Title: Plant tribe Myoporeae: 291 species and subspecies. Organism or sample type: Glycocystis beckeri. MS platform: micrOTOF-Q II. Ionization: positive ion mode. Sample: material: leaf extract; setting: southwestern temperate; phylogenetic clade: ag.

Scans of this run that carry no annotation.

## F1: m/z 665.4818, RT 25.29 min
ion at 663.482, 359
ion at 665.489, 999

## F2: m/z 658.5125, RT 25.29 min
ion at 237.224, 63
ion at 253.216, 53
ion at 255.234, 46
ion at 311.257, 999
ion at 312.262, 201
ion at 327.257, 290
ion at 328.256, 58
ion at 329.266, 153
ion at 330.271, 57
ion at 371.279, 133
ion at 547.462, 140
ion at 547.557, 40
ion at 563.470, 144
ion at 564.474, 74

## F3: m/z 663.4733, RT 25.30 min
ion at 311.258, 171
ion at 312.260, 163
ion at 330.264, 57
ion at 549.482, 63
ion at 663.483, 999

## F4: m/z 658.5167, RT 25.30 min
ion at 235.200, 54
ion at 237.218, 62
ion at 253.214, 42
ion at 255.228, 90
ion at 311.257, 999
ion at 312.262, 113
ion at 327.254, 270
ion at 327.327, 67
ion at 328.257, 62
ion at 329.269, 195
ion at 371.275, 143
ion at 547.473, 193
ion at 563.472, 172
ion at 564.466, 106

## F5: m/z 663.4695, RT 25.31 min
ion at 311.259, 623
ion at 312.262, 999
ion at 329.269, 489
ion at 330.282, 335
ion at 372.269, 349
ion at 608.480, 362

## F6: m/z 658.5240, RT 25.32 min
ion at 235.208, 105
ion at 237.228, 84
ion at 253.215, 156
ion at 311.258, 999
ion at 312.259, 105
ion at 327.252, 523
ion at 328.263, 84
ion at 329.261, 229
ion at 371.281, 114
ion at 547.477, 207
ion at 547.561, 106
ion at 563.468, 166
ion at 563.558, 80
ion at 564.469, 97

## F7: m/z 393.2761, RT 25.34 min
ion at 195.120, 56
ion at 376.258, 999
ion at 377.258, 155
ion at 378.258, 70

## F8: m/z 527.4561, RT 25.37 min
ion at 95.086, 94
ion at 97.102, 110
ion at 129.094, 74
ion at 139.111, 88
ion at 153.128, 127
ion at 163.150, 73
ion at 195.172, 122
ion at 199.170, 84
ion at 219.208, 454
ion at 220.220, 133
ion at 237.222, 999
ion at 238.224, 149
ion at 255.234, 752
ion at 256.235, 149

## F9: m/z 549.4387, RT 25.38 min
ion at 295.222, 999

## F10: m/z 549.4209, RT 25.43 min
ion at 295.225, 66
ion at 489.399, 101
ion at 549.427, 999

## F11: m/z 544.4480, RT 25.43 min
ion at 69.069, 116
ion at 81.070, 214
ion at 83.085, 999
ion at 97.103, 233
ion at 129.096, 73
ion at 139.148, 442
ion at 157.152, 84
ion at 219.213, 268
ion at 237.223, 484
ion at 238.225, 117
ion at 255.229, 471
ion at 256.239, 154
ion at 467.402, 183
ion at 468.409, 95

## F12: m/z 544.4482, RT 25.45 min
ion at 69.070, 84
ion at 81.067, 81
ion at 83.084, 999
ion at 84.089, 73
ion at 97.099, 126
ion at 139.145, 198
ion at 157.158, 97
ion at 213.185, 90
ion at 219.225, 133
ion at 237.222, 304
ion at 238.226, 94
ion at 255.233, 498
ion at 393.372, 77
ion at 468.405, 106

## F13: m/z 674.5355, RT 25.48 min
ion at 117.053, 105
ion at 283.234, 85
ion at 311.255, 999
ion at 312.264, 154
ion at 313.266, 90
ion at 325.270, 517
ion at 326.278, 152
ion at 343.243, 98
ion at 371.282, 217
ion at 519.440, 161
ion at 520.412, 80
ion at 561.481, 532
ion at 562.497, 112
ion at 579.465, 102

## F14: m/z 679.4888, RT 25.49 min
ion at 570.570, 37
ion at 620.438, 30
ion at 677.495, 32
ion at 677.558, 49
ion at 679.494, 999

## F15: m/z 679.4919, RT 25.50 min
ion at 619.453, 29
ion at 679.499, 999

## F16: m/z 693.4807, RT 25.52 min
ion at 133.101, 554
ion at 633.472, 608
ion at 691.531, 999

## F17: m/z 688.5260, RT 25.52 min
ion at 237.219, 84
ion at 297.244, 881
ion at 298.242, 210
ion at 311.259, 667
ion at 312.260, 329
ion at 329.265, 74
ion at 339.287, 99
ion at 357.267, 257
ion at 371.280, 216
ion at 533.457, 999
ion at 534.452, 550
ion at 593.474, 107
ion at 594.514, 77
ion at 653.487, 75

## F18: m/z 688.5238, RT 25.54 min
ion at 237.220, 99
ion at 297.241, 929
ion at 298.243, 221
ion at 311.256, 907
ion at 312.261, 104
ion at 329.268, 77
ion at 357.261, 173
ion at 371.278, 120
ion at 533.456, 999
ion at 534.459, 189
ion at 535.458, 76
ion at 551.462, 65
ion at 593.477, 97
ion at 594.473, 73

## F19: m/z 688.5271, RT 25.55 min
ion at 223.203, 49
ion at 297.242, 756
ion at 298.241, 126
ion at 311.258, 768
ion at 312.257, 131
ion at 357.263, 223
ion at 358.267, 79
ion at 371.287, 130
ion at 372.289, 77
ion at 533.454, 999
ion at 534.459, 352
ion at 551.460, 48
ion at 593.475, 112
ion at 594.480, 55

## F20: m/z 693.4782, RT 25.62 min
ion at 85.061, 561
ion at 379.239, 662
ion at 422.703, 561
ion at 633.470, 999

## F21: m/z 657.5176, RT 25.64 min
ion at 219.212, 91
ion at 237.221, 156
ion at 251.234, 149
ion at 269.248, 155
ion at 311.261, 999
ion at 312.265, 107
ion at 325.272, 918
ion at 326.276, 206
ion at 329.279, 101
ion at 343.284, 146
ion at 371.282, 124
ion at 385.298, 109
ion at 561.490, 743
ion at 562.488, 490

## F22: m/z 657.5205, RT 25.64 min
ion at 219.210, 108
ion at 237.224, 119
ion at 251.236, 131
ion at 269.250, 89
ion at 311.257, 971
ion at 312.258, 278
ion at 325.269, 999
ion at 326.283, 262
ion at 329.264, 164
ion at 343.273, 177
ion at 371.284, 205
ion at 385.294, 102
ion at 561.485, 738
ion at 562.486, 354

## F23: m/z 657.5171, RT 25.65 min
ion at 237.219, 133
ion at 251.243, 133
ion at 311.255, 869
ion at 312.259, 132
ion at 325.276, 999
ion at 326.274, 139
ion at 329.270, 173
ion at 343.278, 163
ion at 371.277, 103
ion at 385.286, 118
ion at 561.488, 839
ion at 562.483, 317
ion at 563.491, 95
ion at 621.510, 93

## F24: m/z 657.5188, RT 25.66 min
ion at 237.219, 152
ion at 251.233, 179
ion at 311.259, 791
ion at 312.261, 250
ion at 325.274, 781
ion at 326.282, 186
ion at 329.269, 206
ion at 343.284, 124
ion at 371.276, 133
ion at 385.295, 130
ion at 561.488, 999
ion at 562.496, 323
ion at 563.479, 129
ion at 621.529, 81

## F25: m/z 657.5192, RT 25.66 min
ion at 237.229, 82
ion at 251.235, 54
ion at 311.256, 999
ion at 312.260, 143
ion at 325.271, 746
ion at 326.274, 157
ion at 329.266, 133
ion at 343.285, 153
ion at 371.275, 107
ion at 385.289, 87
ion at 561.487, 655
ion at 562.500, 246
ion at 563.483, 60
ion at 621.511, 51

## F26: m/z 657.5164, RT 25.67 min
ion at 237.222, 132
ion at 251.231, 120
ion at 269.246, 106
ion at 311.256, 999
ion at 312.263, 159
ion at 325.273, 726
ion at 326.276, 160
ion at 329.268, 164
ion at 343.280, 152
ion at 371.286, 189
ion at 385.296, 117
ion at 561.483, 809
ion at 562.486, 414
ion at 563.491, 96

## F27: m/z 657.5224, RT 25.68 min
ion at 233.224, 99
ion at 237.221, 92
ion at 251.235, 115
ion at 311.253, 999
ion at 312.261, 205
ion at 325.274, 832
ion at 326.276, 208
ion at 329.270, 151
ion at 343.279, 180
ion at 371.277, 82
ion at 385.294, 165
ion at 561.489, 693
ion at 562.489, 320
ion at 563.501, 75

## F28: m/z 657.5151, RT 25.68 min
ion at 219.211, 112
ion at 237.220, 137
ion at 251.237, 95
ion at 311.256, 974
ion at 312.262, 120
ion at 325.273, 999
ion at 326.280, 205
ion at 329.267, 214
ion at 343.288, 145
ion at 385.293, 89
ion at 561.485, 774
ion at 562.488, 386
ion at 562.620, 84
ion at 563.489, 127

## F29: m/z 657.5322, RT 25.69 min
ion at 237.220, 233
ion at 251.241, 115
ion at 311.259, 884
ion at 312.260, 215
ion at 325.275, 999
ion at 326.278, 280
ion at 329.269, 190
ion at 343.290, 152
ion at 371.274, 150
ion at 385.299, 153
ion at 561.487, 879
ion at 562.487, 390
ion at 563.517, 84
ion at 621.559, 83

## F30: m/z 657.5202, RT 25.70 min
ion at 237.219, 235
ion at 269.249, 127
ion at 297.238, 157
ion at 311.257, 938
ion at 312.258, 296
ion at 325.271, 999
ion at 326.279, 339
ion at 329.271, 224
ion at 343.288, 282
ion at 371.271, 139
ion at 385.299, 121
ion at 561.489, 905
ion at 562.492, 411
ion at 563.493, 111
